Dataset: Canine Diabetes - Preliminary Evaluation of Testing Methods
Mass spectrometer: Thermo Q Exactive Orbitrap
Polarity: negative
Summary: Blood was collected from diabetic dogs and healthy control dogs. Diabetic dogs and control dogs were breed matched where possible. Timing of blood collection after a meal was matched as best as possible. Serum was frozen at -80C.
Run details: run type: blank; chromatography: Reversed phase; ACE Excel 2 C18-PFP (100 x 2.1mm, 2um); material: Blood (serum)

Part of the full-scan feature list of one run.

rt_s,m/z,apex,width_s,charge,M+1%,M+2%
554,92.974,3.9e4,17,-,-,-
554,176.952,3.7e4,88,-,-,-
554,361.139,4.0e4,2,-,-,-
555,93.007,1.0e5,2,-,-,-
555,238.932,3.7e4,87,-,-,-
555,92.928,7.9e4,5,-,-,-
555,163.116,3.6e4,2,-,-,-
556,98.024,6.9e4,14,-,-,-
557,145.087,1.3e5,9,1,10,-
558,93.007,1.1e5,4,-,-,-
558,179.035,3.5e4,3,-,-,-
559,92.928,7.7e4,3,-,-,-
559,259.118,7.8e4,3,1,13,-
560,92.928,7.5e4,2,-,-,-
561,180.900,1.1e5,88,-,-,-
561,300.902,3.7e4,87,-,-,-
561,93.007,1.0e5,1,-,-,-
561,94.925,4.8e4,3,-,-,-
562,243.124,6.8e4,3,1,12,-
562,345.228,3.2e4,2,1,23,-
562,199.097,6.6e4,5,1,12,-
565,94.925,5.1e4,4,-,-,-
565,100.961,4.7e4,10,-,-,-
565,215.092,3.7e4,3,-,-,-
566,92.928,7.3e4,8,-,-,-
567,93.007,1.1e5,1,-,-,-
567,94.925,5.2e4,2,-,-,-
567,102.949,5.0e4,88,-,-,-
568,93.007,1.1e5,2,-,-,-
568,98.024,6.7e4,7,-,-,-
568,344.216,4.3e4,5,-,-,-
568,169.087,4.8e4,6,1,7,-
569,343.212,2.1e5,5,-,-,-
570,227.092,1.5e5,3,1,12,-
570,92.974,4.0e4,24,-,-,-
570,88.988,1.4e5,3,-,-,-
570,257.103,3.8e4,3,1,17,-
570,170.944,9.0e4,87,-,-,-
571,319.130,7.0e4,2,1,18,-
571,88.988,1.4e5,3,-,-,-
572,221.082,6.7e4,2,1,10,-
572,94.925,5.5e4,7,-,-,-
573,201.113,4.3e4,3,-,-,-
573,98.024,6.5e4,3,-,-,-
574,248.960,1.5e5,88,-,-,-
574,92.928,7.4e4,6,-,-,-
575,88.988,1.3e5,9,-,-,-
575,243.124,8.9e4,2,1,18,-
575,93.007,1.1e5,7,-,-,-
576,104.954,1.9e5,87,-,-,-
576,375.166,3.6e4,2,1,21,-
577,403.162,1.2e5,2,1,26,-
577,98.024,6.3e4,5,-,-,-
577,378.918,4.4e4,86,-,-,-
577,94.925,4.8e4,2,-,-,-
578,93.007,1.1e5,2,-,-,-
578,343.212,9.2e4,3,1,19,-
578,273.134,3.6e4,2,-,-,-
579,249.032,7.6e4,7,-,-,-
580,91.026,4.5e4,88,-,-,-
581,199.097,5.0e4,3,1,14,-
581,93.007,1.2e5,7,-,-,-
581,167.129,1.3e5,2,-,-,-
582,159.103,1.8e5,3,1,10,-
582,237.113,1.3e5,3,1,14,-
582,189.113,6.5e4,15,-,-,-
582,94.925,4.9e4,8,-,-,-
582,92.928,8.2e4,5,-,-,-
582,171.103,6.9e4,16,-,-,-
582,98.024,6.7e4,7,-,-,-
584,257.139,6.6e4,3,1,14,-
584,144.045,4.7e4,3,-,-,-
585,92.928,7.2e4,1,-,-,-
587,93.007,1.1e5,3,-,-,-
587,92.928,7.6e4,1,-,-,-
587,94.925,5.1e4,2,-,-,-
587,316.948,4.2e4,88,-,-,-
587,273.134,4.9e4,2,1,16,-
588,136.910,5.1e4,87,-,-,-
588,245.139,3.7e4,2,1,19,-
589,127.076,4.2e4,7,-,-,-
591,114.990,5.7e4,89,-,-,-
591,223.095,1.2e5,2,1,11,-
591,94.925,5.1e4,8,-,-,-
591,285.065,3.4e4,2,-,-,-
591,257.139,4.0e4,3,-,-,-
592,129.976,1.4e5,87,-,-,-
592,258.916,7.6e4,88,-,-,-
592,140.986,1.3e5,89,-,-,-
592,182.896,3.7e4,87,-,-,-
592,189.931,3.5e4,33,-,-,-
593,88.988,2.3e5,1,-,-,-
593,88.004,7.6e4,23,-,-,-
593,107.036,3.9e4,1,-,-,-
593,144.943,3.4e4,88,-,-,-
594,82.954,3.8e4,87,-,-,-
594,90.982,3.6e4,4,-,-,-
595,98.024,7.0e4,10,-,-,-
595,93.007,1.1e5,2,-,-,-
595,92.928,7.5e4,4,-,-,-
596,343.212,1.3e5,2,1,19,-
597,213.056,3.8e4,2,1,24,-
598,146.923,8.7e4,40,-,-,-
598,188.933,4.3e4,88,-,-,-
598,148.919,4.1e4,23,-,-,-
598,209.037,3.0e5,2,1,10,-
598,226.027,1.8e5,2,1,8,-
598,199.008,1.4e5,3,1,9,30
598,241.108,1.2e5,2,1,15,-
598,277.024,1.0e5,2,1,11,-
598,305.088,9.2e4,2,1,14,-
598,98.024,6.0e4,2,-,-,-
598,231.932,5.8e4,159,-,-,-
598,90.980,4.6e4,22,-,-,-
598,239.092,4.4e4,3,-,-,-
598,273.134,4.0e4,2,-,-,-
598,196.025,3.7e4,4,-,-,-
598,182.988,2.8e5,27,-,-,-
598,97.059,4.6e4,3,-,-,-
598,205.012,3.2e4,1,-,-,-
599,192.928,8.0e4,33,-,-,-
599,194.924,3.6e4,34,-,-,-
599,228.994,8.0e4,21,-,-,-
599,444.157,7.5e4,1,-,-,-
599,484.081,4.0e4,1,-,-,-
599,115.040,3.8e4,229,-,-,-
599,400.048,7.9e4,1,-,-,-
599,406.066,5.5e4,1,-,-,-
599,387.118,4.4e4,1,-,-,-
599,478.064,1.6e5,4,1,26,-
600,364.163,1.0e5,3,-,-,-
600,641.188,5.4e4,1,-,-,-
600,652.218,4.7e4,2,-,-,-
600,407.988,2.6e5,2,1,14,24
600,651.140,1.2e5,2,-,-,-
600,155.071,9.2e4,5,-,-,-
600,400.078,8.9e4,2,-,-,-
600,713.184,7.2e4,3,-,-,-
600,406.994,6.6e4,3,-,-,-
600,366.100,6.2e4,2,-,-,-
600,170.833,6.0e4,2,-,-,-
600,158.847,5.8e4,3,-,-,-
600,98.995,9.8e4,2,-,-,-
600,206.354,1.1e5,1,-,-,-
600,280.608,8.2e4,1,-,-,-
600,279.624,7.9e4,1,-,-,-
600,364.079,3.9e4,3,-,-,-
600,376.107,1.8e5,3,-,-,-
600,205.733,1.0e5,1,-,-,-
600,599.201,8.0e4,2,-,-,-
600,386.062,4.0e4,1,-,-,-
600,653.139,3.4e4,2,-,-,-
601,365.096,2.8e5,3,-,-,-
601,896.291,9.8e4,2,1,35,-
601,134.061,6.7e4,3,-,-,-
601,343.113,3.6e4,2,-,-,-
601,661.171,7.0e4,1,-,-,-
601,394.110,6.7e4,2,-,-,-
601,426.049,1.4e5,3,-,-,-
601,82.971,9.0e4,146,-,-,-
601,193.090,6.8e4,4,-,-,-
601,651.215,1.4e5,3,-,-,-
601,340.074,2.3e5,3,1,12,-
601,339.081,1.1e5,2,-,-,-
601,600.256,9.7e4,3,1,42,-
601,641.186,4.1e4,1,-,-,-
602,406.065,6.3e4,2,-,-,-
602,622.238,6.4e4,1,-,-,-
602,484.081,4.0e4,2,-,-,-
602,546.053,3.8e4,1,-,-,-
602,241.107,4.3e4,2,-,-,-
602,387.117,1.6e5,2,1,22,-
602,211.097,4.7e4,3,-,-,-
602,209.037,4.3e4,2,-,-,-
602,243.160,3.3e4,2,-,-,-
602,157.012,3.2e4,10,-,-,-
602,171.103,4.2e4,3,-,-,-
602,377.088,3.3e4,2,-,-,-
602,455.105,3.1e4,2,-,-,-
603,158.978,2.0e5,83,1,13,-
603,146.961,1.6e5,83,-,-,-
603,175.959,1.6e5,83,-,-,-
603,170.944,8.8e4,51,-,-,-
603,164.957,8.7e4,83,-,-,-
603,260.114,7.0e4,2,1,13,-
603,186.041,5.7e4,2,-,-,-
603,347.244,2.4e5,2,1,21,3
603,178.949,1.0e5,83,-,-,-
603,176.960,6.0e4,83,-,-,-
603,92.974,3.9e4,82,-,-,-
604,320.886,4.3e4,51,-,-,-
604,176.952,3.3e4,82,-,-,-
604,98.024,6.0e4,7,-,-,-
604,94.925,5.0e4,9,-,-,-
605,249.022,3.0e5,2,1,14,4
605,361.140,1.0e5,2,1,21,-
605,253.108,3.6e4,4,-,-,-
605,304.914,1.1e5,51,-,-,-
605,300.902,3.3e4,50,-,-,-
606,372.901,3.3e4,50,-,-,-
606,93.007,1.1e5,3,-,-,-
607,92.928,7.2e4,14,-,-,-
608,143.035,6.1e4,3,-,-,-
608,186.041,4.2e4,2,-,-,-
609,93.007,1.1e5,4,-,-,-
609,260.114,4.9e4,2,1,13,-
609,257.139,3.4e4,2,-,-,-
610,98.024,5.8e4,3,-,-,-
611,269.139,3.7e4,2,1,17,-
612,90.981,4.2e4,3,-,-,-
612,533.130,4.7e4,2,1,26,-
612,88.988,2.4e5,1,-,-,-
613,310.931,1.1e5,51,-,-,-
614,215.129,1.1e5,2,1,12,-
614,378.918,4.4e4,50,-,-,-
614,347.244,1.6e5,2,1,22,-
615,181.087,3.8e4,4,1,9,-
615,88.988,2.8e5,1,-,-,-
615,122.036,7.8e4,1,-,-,-
615,107.036,6.8e4,1,-,-,-
615,148.052,3.6e4,1,-,-,-
615,91.030,3.4e4,16,-,-,-
616,213.113,6.2e4,2,1,13,-
616,159.102,5.0e4,8,-,-,-
616,101.024,4.5e4,83,-,-,-
616,154.899,4.4e4,79,-,-,-
617,138.020,3.1e5,3,1,5,-
617,93.007,1.1e5,8,-,-,-
617,232.915,8.6e4,51,-,-,-
617,155.071,5.8e4,6,-,-,-
617,94.925,5.0e4,9,-,-,-
618,245.057,1.5e5,2,1,12,-
618,387.117,7.8e4,2,1,18,-
618,281.003,3.1e4,8,-,-,-
618,88.988,2.0e5,2,-,-,-
618,107.036,5.9e4,2,-,-,-
618,122.036,5.6e4,2,-,-,-
618,163.062,3.9e4,2,-,-,-
618,264.012,5.2e4,9,1,8,-
618,94.980,3.2e4,20,-,-,-
618,75.008,4.4e4,35,-,-,-
618,156.895,3.4e4,50,-,-,-
618,215.128,3.2e4,3,-,-,-
621,88.988,1.9e5,2,-,-,-
621,225.113,4.8e4,2,1,11,-
621,94.925,4.9e4,2,-,-,-
622,93.007,1.0e5,1,1,3,-
623,439.246,5.8e4,2,1,26,35
623,375.167,1.9e5,2,1,22,4
623,449.276,1.2e5,2,1,30,7
624,201.113,3.3e4,4,-,-,-
625,211.097,7.2e4,3,1,13,-
626,93.007,1.1e5,3,-,-,-
626,237.111,8.9e4,2,1,10,-
626,285.134,3.3e4,2,-,-,-
628,98.024,6.7e4,19,-,-,-
628,439.247,2.0e5,2,1,23,33
628,517.263,3.2e4,3,1,28,-
628,287.150,5.9e4,2,1,19,-
630,93.007,1.0e5,2,-,-,-
631,301.072,8.4e4,2,1,17,-
631,329.233,6.4e4,3,1,26,-
631,140.047,3.8e4,4,-,-,-
632,122.036,9.5e4,4,-,-,-
632,148.052,5.0e4,3,-,-,-
632,152.047,3.6e4,1,-,-,-
632,93.007,1.1e5,7,-,-,-
632,180.079,3.7e4,4,-,-,-
632,217.063,6.0e4,3,1,13,28
633,310.163,2.3e5,2,1,16,-
633,278.153,9.1e4,2,1,14,29
633,372.134,4.4e4,2,-,-,-
633,300.135,3.7e4,2,-,-,-
633,378.151,3.1e4,2,-,-,-
633,173.118,1.3e5,3,1,13,-
634,94.980,3.7e4,63,-,-,-
635,439.247,1.9e5,2,1,21,34
635,335.125,1.8e5,2,1,18,-
635,210.041,6.8e4,4,-,-,-
635,517.263,3.3e4,2,1,23,-
636,90.981,4.2e4,12,-,-,-
637,92.928,7.5e4,22,-,-,-
637,93.007,1.1e5,3,-,-,-
638,169.087,1.2e5,3,1,14,-
638,91.030,4.5e4,21,-,-,-
638,267.087,3.7e4,3,1,25,-
639,88.988,3.0e5,3,1,2,-
640,197.963,9.3e4,51,-,-,-
640,190.051,9.1e4,2,-,-,-
640,174.056,8.3e4,2,-,-,-
640,357.107,7.4e4,2,1,18,-
640,261.052,5.2e4,2,1,16,-
640,419.077,4.1e4,2,-,-,-
640,393.084,4.0e4,3,1,24,41
640,425.094,3.1e4,3,-,-,-
641,218.046,2.0e5,2,1,11,-
641,403.112,1.9e5,2,1,18,2
641,141.092,4.9e4,3,-,-,-
642,88.004,1.1e5,49,-,-,-
642,98.024,6.7e4,4,-,-,-
642,113.035,5.4e4,2,-,-,-
642,329.233,4.2e4,2,1,19,-
644,227.129,6.5e4,2,1,14,-
644,93.007,1.1e5,7,-,-,-
645,225.150,1.0e5,3,1,15,-
647,90.009,3.3e4,2,-,-,-
649,94.925,5.2e4,28,-,-,-
649,241.144,3.8e4,2,-,-,-
650,489.104,3.8e4,2,1,27,-
650,169.087,7.8e4,3,1,12,-
651,148.052,1.1e5,6,-,-,-
651,127.051,5.6e4,3,-,-,-
651,121.041,4.6e4,39,-,-,-
651,120.020,4.1e4,50,-,-,-
651,154.062,3.3e4,2,-,-,-
651,116.035,3.2e4,15,-,-,-
651,177.078,3.1e4,6,-,-,-
651,88.988,2.9e5,10,-,-,-
652,90.980,4.7e4,9,-,-,-
652,164.084,4.0e4,4,-,-,-
652,229.062,2.6e5,2,-,-,-
652,401.133,1.1e5,2,1,21,-
652,564.293,6.1e4,2,1,31,-
652,356.086,5.1e4,3,1,16,-
652,98.995,3.9e4,2,-,-,-
653,326.127,1.3e5,2,1,20,-
653,266.116,1.3e5,2,1,15,32
653,551.255,7.5e4,2,1,27,-
653,328.116,6.0e4,2,-,-,-
653,545.239,5.8e4,2,-,-,-
653,350.069,5.8e4,2,-,-,-
653,369.122,5.5e4,2,-,-,-
653,356.013,5.4e4,2,-,-,-
653,336.083,3.5e4,2,-,-,-
653,276.145,2.8e5,2,1,17,-
653,461.287,2.2e5,2,1,25,-
653,157.064,1.2e5,2,-,-,-
653,84.081,1.0e5,2,-,-,-
653,376.069,8.9e4,2,1,8,50
653,314.184,7.3e4,2,1,13,-
653,358.010,3.5e4,2,-,-,-
653,189.078,3.3e4,8,-,-,-
653,428.085,1.1e5,3,1,22,-
653,431.228,5.6e4,2,1,19,-
653,434.101,5.0e4,3,-,-,-
653,489.103,4.5e4,2,1,21,-
654,187.134,1.5e5,3,1,14,-
655,98.024,7.6e4,12,-,-,-
656,309.171,7.4e4,3,1,18,-
656,119.947,1.5e5,31,-,-,-
656,121.944,4.8e4,31,-,-,-
656,129.976,1.9e5,31,-,-,-
656,94.925,4.9e4,13,-,-,-
656,90.980,4.4e4,14,-,-,-
656,84.990,3.2e4,31,-,-,-
657,459.191,6.5e4,2,1,22,-
657,365.210,1.8e5,2,1,21,35
657,93.007,1.1e5,19,-,-,-
657,387.192,6.3e4,2,1,22,32
657,465.208,5.0e4,2,1,26,-
658,203.129,4.2e4,2,-,-,-
658,162.020,7.2e4,2,-,-,-
658,301.166,5.1e4,2,1,15,-
658,194.046,4.5e4,2,-,-,-
658,92.928,7.7e4,31,-,-,-
659,333.145,1.3e5,2,1,18,-
659,387.156,5.9e4,2,1,23,-
659,251.126,4.2e4,2,-,-,-
661,98.024,7.9e4,18,-,-,-
661,84.009,4.4e4,25,-,-,-
661,97.040,4.3e4,31,-,-,-
661,104.025,3.6e4,7,-,-,-
661,80.025,3.2e4,2,-,-,-
661,84.028,3.1e4,30,-,-,-
661,431.229,3.5e4,2,1,22,-
662,183.005,1.4e5,3,1,7,-
663,152.035,4.3e4,5,-,-,-
663,75.008,4.6e4,48,-,-,-
663,439.247,1.3e5,4,1,25,-
664,256.192,4.0e4,2,-,-,-
664,365.210,2.2e5,2,1,17,26
664,387.192,6.3e4,2,1,16,33
664,459.191,5.9e4,2,1,25,-
664,465.208,5.9e4,2,1,24,-
665,403.270,5.6e4,4,1,24,-
665,441.244,4.8e4,4,1,25,-
665,173.118,4.2e4,12,-,-,-
666,215.165,3.7e4,2,-,-,-
666,248.960,2.6e5,31,1,5,-
666,104.954,2.5e5,31,-,-,-
666,258.916,1.3e5,12,-,-,-
666,128.960,1.0e5,1,-,-,-
666,316.948,8.1e4,30,-,-,-
666,136.910,6.5e4,31,-,-,-
666,188.933,5.8e4,84,-,-,-
666,182.898,5.7e4,21,-,-,-
666,326.903,5.1e4,2,-,-,-
666,238.932,5.1e4,31,-,-,-
666,112.015,4.6e4,1,-,-,-
666,83.036,4.2e4,30,-,-,-
